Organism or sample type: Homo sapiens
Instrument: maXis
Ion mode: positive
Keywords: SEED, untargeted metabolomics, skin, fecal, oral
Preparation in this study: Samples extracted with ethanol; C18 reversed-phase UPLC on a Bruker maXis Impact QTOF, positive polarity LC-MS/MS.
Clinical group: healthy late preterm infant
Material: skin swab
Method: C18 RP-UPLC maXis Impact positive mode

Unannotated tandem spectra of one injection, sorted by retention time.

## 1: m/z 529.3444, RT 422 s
89.0631 3
102.0720 2
121.0697 6
124.0890 1
131.0838 1
133.0918 6
144.0842 2
147.0880 2
149.1032 2
163.1205 1
165.0972 2
166.0981 1
177.1199 3
196.0932 1
221.1516 1
233.0906 1
247.2182 5
248.2206 1
287.1615 1
291.2448 2
363.2007 1
407.2229 2
451.2515 3
486.2845 1
495.2787 3
526.3337 14
526.8357 8
527.3376 5
527.8385 1
529.3437 100

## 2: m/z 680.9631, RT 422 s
85.1047 2
89.0629 11
102.0720 4
121.0704 8
124.0853 5
131.0771 3
133.0922 28
144.0843 14
147.0882 6
149.1014 3
155.1070 4
165.0977 4
166.0983 8
177.1212 13
188.1128 5
209.1282 3
221.1478 3
247.2178 18
248.2196 4
273.2348 2
291.2461 18
292.2494 4
335.2748 2
337.1221 39
338.1250 8
363.1977 3
365.1551 100
366.1569 19
367.1590 3
407.2255 7
451.2512 7
495.2796 7
677.4755 2
678.4786 3

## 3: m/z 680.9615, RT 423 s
89.0631 11
102.0718 4
121.0707 9
124.0839 4
133.0916 22
144.0853 7
147.0883 5
149.1028 3
165.1004 4
166.0990 7
177.1204 14
188.1130 5
210.1253 2
221.1498 4
247.2185 16
248.2218 3
289.2051 3
291.2452 14
292.2499 5
337.1206 45
338.1255 8
353.2151 2
365.1535 100
366.1581 21
367.1601 3
407.2253 6
451.2536 8
452.2559 2
495.2776 4
677.4708 4
678.4104 2
678.4855 3

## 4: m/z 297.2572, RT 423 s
71.0885 2
79.0558 3
81.0728 14
93.0733 7
95.0890 19
96.0928 3
97.1033 3
105.0475 2
107.0876 5
109.1065 17
110.1099 3
113.0646 3
119.0920 2
121.1047 7
123.1198 3
135.1241 12
137.1379 3
141.0975 2
141.1292 3
149.1031 4
149.1417 4
151.1566 5
153.1353 13
154.1384 2
169.1306 14
169.1662 29
181.1690 2
183.1470 100
184.1499 8
195.1879 2
197.0211 2
215.0314 4
233.2371 3
251.2482 15
252.2567 3
279.2459 4

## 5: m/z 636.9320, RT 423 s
85.1046 14
87.0470 14
89.0638 33
121.0696 32
124.0843 10
133.0916 88
134.0952 12
135.0867 10
144.0831 42
146.1020 11
147.0877 24
165.1007 25
166.1001 27
177.1219 58
188.1144 10
209.1272 14
210.1266 14
221.1485 22
247.2185 76
291.2463 59
292.2511 18
337.1222 100
338.1248 45
353.2167 13
407.2225 32
451.2520 36
495.2822 24
633.4500 25
634.4523 12

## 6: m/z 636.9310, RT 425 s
87.0475 9
89.0628 25
121.0694 23
131.0745 7
133.0905 62
134.0948 7
135.0870 9
144.0828 16
147.0867 14
149.1015 10
155.1069 7
163.1188 6
165.0986 26
166.0989 17
177.1188 31
188.1114 9
221.1470 8
247.2171 51
248.2210 11
291.2451 49
292.2467 12
319.2383 13
337.1189 100
338.1225 42
339.1272 8
341.2198 7
371.2256 10
407.2211 11
408.2267 9
451.2532 19
495.2816 13
617.4558 10
633.4468 25
634.4532 20
635.3684 7

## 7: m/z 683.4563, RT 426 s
87.0488 1
89.0618 1
102.0718 1
117.0922 1
121.0710 1
133.0911 4
144.0829 2
155.1054 1
165.0996 1
166.0964 1
177.1196 1
178.1286 1
188.1129 1
221.1471 1
247.2170 2
248.2190 1
261.2336 1
291.2456 2
305.2650 1
337.1191 4
338.1234 3
339.1234 1
341.2833 1
365.1520 8
366.1561 10
367.1584 2
371.2255 1
407.2214 1
451.2482 1
495.2761 1
680.4288 2
680.4879 1
680.9280 2
681.4344 1
681.9386 1
683.4579 100

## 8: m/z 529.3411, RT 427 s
80.0562 2
89.0624 3
102.0711 2
121.0696 7
133.0905 8
144.0823 2
147.0860 2
149.1016 3
165.0979 2
177.1176 3
233.0899 4
247.2165 5
248.2229 1
291.2438 4
363.1940 1
407.2229 3
451.2512 2
452.2556 2
495.2797 2
505.3190 1
526.3303 10
526.6667 6
526.8357 11
526.9981 4
527.3373 4
527.8320 2
529.3395 100

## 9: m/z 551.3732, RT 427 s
85.1029 1
89.0625 1
121.0704 1
133.0911 2
155.0755 1
156.0851 1
165.0999 1
177.1196 1
199.1016 1
247.2186 1
291.2445 1
407.2231 1
425.2347 1
451.2485 1
465.2693 1
466.2774 1
495.2824 1
548.3477 3
548.8486 2
549.3521 2
551.3763 100

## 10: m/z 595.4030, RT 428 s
89.0623 2
121.0682 1
124.0829 1
133.0925 4
135.0867 1
144.0842 1
147.0875 1
149.0657 2
149.1022 1
155.0767 1
163.0815 2
165.0956 1
166.0978 1
177.1206 2
199.1016 1
247.2180 1
261.2311 1
291.2464 1
407.2171 1
451.2504 1
495.2778 1
592.3680 4
592.4357 1
592.8702 3
593.3832 2
593.8865 1
595.4030 100

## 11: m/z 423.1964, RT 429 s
105.0378 2
133.0916 2
163.0569 2
180.9996 2
301.1531 29
302.1609 5
353.2138 4
371.2267 5
420.1983 2
420.2983 30
421.2997 9
423.1953 100

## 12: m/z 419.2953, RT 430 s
85.1030 1
105.0373 3
163.0809 8
251.0954 1
293.1491 4
301.1562 5
353.2188 3
371.2291 2
416.2673 1
416.7589 2
419.2957 100

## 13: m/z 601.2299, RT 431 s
89.0624 1
105.0370 1
133.0907 2
149.0656 2
163.0839 1
177.1204 1
233.0889 16
234.0921 2
261.1212 2
261.2318 1
262.1296 1
365.1502 3
366.1528 1
381.0490 1
381.1106 19
382.1115 5
383.1205 1
407.0728 1
407.2244 1
409.1426 1
421.1429 1
479.1867 14
480.1920 4
481.1926 1
599.3787 2
601.2287 100

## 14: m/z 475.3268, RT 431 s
89.0629 5
124.0894 2
133.0929 6
177.1167 3
251.0912 3
277.1052 3
450.3071 3
472.3168 17
472.8182 12
473.3642 99
473.8228 3
475.3255 100

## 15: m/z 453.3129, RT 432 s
89.0602 4
105.0367 3
121.0679 3
133.0905 6
149.0618 3
177.1241 4
207.0653 5
241.2276 4
251.0679 6
345.2487 2
428.8018 3
450.3025 33
450.8067 28
451.3065 9
453.3115 100

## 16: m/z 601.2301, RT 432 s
89.0633 1
133.0920 1
149.0671 1
163.0842 1
177.1217 1
233.0891 20
234.0910 2
261.1211 2
365.1510 2
366.1575 1
381.1111 27
382.1139 6
383.1215 1
409.1463 1
421.1446 1
479.1885 12
480.1918 3
599.3795 2
601.2296 100

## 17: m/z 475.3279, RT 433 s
89.0628 2
133.0913 5
166.0945 3
177.1191 3
251.0922 3
277.1066 3
472.3192 12
472.8214 13
473.3656 100
475.3266 90

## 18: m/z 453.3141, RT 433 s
71.0877 3
89.0620 7
133.0914 11
161.0753 3
172.9499 3
177.1181 3
196.0939 3
205.0553 4
251.0669 3
277.1039 4
428.2829 3
428.7895 3
450.3032 32
450.8064 24
451.3041 6
453.3119 100

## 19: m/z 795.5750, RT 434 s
133.0910 1
793.5632 1
795.5754 100

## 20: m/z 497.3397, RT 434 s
89.0626 7
133.0895 9
177.1161 2
218.1083 2
241.2249 2
251.0937 3
261.1191 2
285.0761 2
459.3195 2
494.3329 15
494.8330 16
495.3359 7
497.3395 100

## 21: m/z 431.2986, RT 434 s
89.0614 5
149.0671 3
163.0830 3
233.0774 3
251.0909 7
277.1070 8
406.2719 2
407.0835 3
428.2873 30
428.7898 33
429.3365 100
431.2976 43

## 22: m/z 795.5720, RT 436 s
133.0915 1
792.9880 1
793.5600 1
795.5724 100

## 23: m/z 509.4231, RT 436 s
85.1046 3
89.0625 8
133.0907 14
177.1185 5
507.3486 100

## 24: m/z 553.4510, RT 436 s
85.1040 3
89.0616 14
117.0950 2
133.0903 24
134.0945 3
177.1172 11
261.2297 2
519.3419 2
551.3753 100
551.8453 4

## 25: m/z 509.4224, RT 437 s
71.0864 3
85.1041 6
89.0622 17
133.0892 20
177.1200 14
274.1881 2
283.1863 5
327.2151 2
333.2001 3
377.2255 2
433.2109 2
507.3474 100

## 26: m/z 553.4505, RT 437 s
71.0883 4
83.0880 5
85.1034 9
89.0626 63
99.1177 4
127.1536 3
131.0743 4
133.0901 79
134.0942 9
144.0850 4
177.1177 28
195.1278 4
207.0590 4
221.1480 7
261.1181 4
318.2144 3
327.2198 6
333.2033 5
371.2394 10
375.2083 4
384.2612 5
505.3217 4
509.4240 5
519.3410 4
519.8539 4
527.3297 5
527.8328 5
551.3736 100
551.8532 8

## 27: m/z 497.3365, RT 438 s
89.0615 3
102.0708 1
111.0765 1
133.0900 5
144.0797 1
166.0974 2
177.1201 2
207.0618 2
251.0884 2
289.1705 2
321.1294 1
340.2342 2
389.2709 2
443.3535 2
494.3288 16
494.8292 11
495.3292 4
495.8156 1
497.3361 100

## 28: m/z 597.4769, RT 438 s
71.0872 4
85.1033 15
87.0482 5
89.0622 50
90.0642 6
97.1049 5
113.1364 6
117.0954 6
121.0686 4
133.0897 100
134.0938 6
149.0659 20
161.1203 4
163.0816 15
163.1179 5
177.1179 43
183.2208 4
221.1479 11
227.2480 5
233.0856 25
239.1556 4
247.2154 4
271.2724 5
311.2632 4
371.2372 6
381.1066 37
382.1216 5
407.0680 7
407.2142 5
415.2761 9
479.1837 30
480.1881 6
571.3461 4
594.3666 5
595.4015 75
595.8793 11

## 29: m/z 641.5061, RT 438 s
85.1030 9
87.0466 4
89.0619 58
90.0697 4
99.1199 8
113.1377 5
127.1533 6
133.0903 100
134.0923 10
175.1026 9
177.1186 48
178.1230 4
183.2180 10
221.1471 12
309.1992 6
315.3021 8
337.1167 10
340.2275 4
459.2849 6
575.4388 7
592.4101 4
597.4807 5
638.4235 10
638.8919 6
639.4304 61
639.9110 10
641.5052 7

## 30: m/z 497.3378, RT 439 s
85.1036 2
89.0622 4
103.0399 1
133.0900 7
134.0964 1
144.0809 2
177.1181 3
251.0870 3
261.1213 2
277.1091 1
333.2084 1
340.2307 2
389.2699 1
433.2053 2
443.3557 3
459.3226 2
472.3164 2
494.2493 1
494.3265 15
494.8301 17
495.3302 7
495.8319 3
497.3365 100

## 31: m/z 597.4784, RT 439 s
71.0867 4
85.1024 11
89.0621 37
97.1024 4
105.0357 4
113.1352 4
127.1524 8
133.0896 100
134.0935 9
141.1698 3
149.0664 20
163.0767 6
164.0865 4
177.1178 33
183.2184 6
221.1502 5
233.0870 23
274.1902 4
362.2444 6
381.1078 22
407.0697 4
415.2676 6
416.2739 5
479.1841 13
531.4076 4
594.3593 4
594.4070 7
595.2894 5
595.4020 45
597.4725 5

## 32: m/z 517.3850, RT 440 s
89.0624 1
133.0896 2
144.0817 1
149.0657 1
240.1189 1
514.3326 2
514.8286 1
515.2901 1
515.3483 1
517.3891 100

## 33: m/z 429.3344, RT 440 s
89.0625 2
133.0950 1
163.0343 1
205.0953 1
207.0598 1
233.0771 1
251.0903 1
252.1814 1
277.1056 2
321.1309 1
337.1851 1
393.3659 1
406.2759 2
406.7732 1
429.3344 100

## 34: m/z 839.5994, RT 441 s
133.0888 1
836.6479 1
837.5871 1
839.5987 100

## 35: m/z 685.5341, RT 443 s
85.1048 15
89.0620 44
99.1213 4
113.1371 8
117.0957 5
125.1406 4
127.1529 8
131.0749 4
133.0910 100
134.0947 11
135.1044 5
177.1182 62
183.2184 17
221.1461 9
227.2431 5
265.1714 4
271.2729 7
283.1859 5
315.2985 6
325.2108 4
355.2906 8
365.1495 4
371.1820 5
384.2623 6
503.3300 4
619.4683 5
651.4025 5
682.4368 8
683.4702 7
683.9214 4
685.5275 5

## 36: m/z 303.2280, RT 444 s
71.0135 18
89.0255 100
90.0291 5
99.0109 11
145.0916 19
181.0086 6

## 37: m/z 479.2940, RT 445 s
89.0620 7
109.0086 2
133.0906 12
137.0047 43
147.0253 3
155.0110 3
163.0238 3
175.0240 3
177.1200 5
191.0175 18
193.0722 5
201.0018 9
219.0133 100
220.0171 11
237.0242 10
239.1622 2
275.0780 7
283.1816 3
293.0902 8
294.0968 2
349.1519 9
465.3915 2
476.3272 5
477.3323 8

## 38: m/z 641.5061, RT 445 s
89.0615 6
133.0904 15
177.1192 7
183.2170 2
325.2108 100
326.2144 17
327.2163 3
337.1172 72
338.1205 14
339.1257 2

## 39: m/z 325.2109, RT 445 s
149.0532 1
165.0117 1
167.0628 1
197.0211 1
215.0362 2
251.0506 2
269.1479 10
295.0775 1
325.2106 100

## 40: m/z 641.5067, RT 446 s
71.0864 2
85.1019 5
89.0620 22
99.1199 4
113.1381 2
117.0943 6
127.1540 3
131.0747 3
133.0900 38
134.0945 3
177.1191 16
183.2174 4
221.1462 5
227.2458 2
265.1789 2
271.2752 2
315.3010 3
325.2105 100
326.2149 16
327.2152 3
337.1171 78
338.1235 15
339.1221 3
428.2857 14
428.7888 9
429.2881 4
592.4072 3
597.4806 2
638.4374 3
639.4287 4
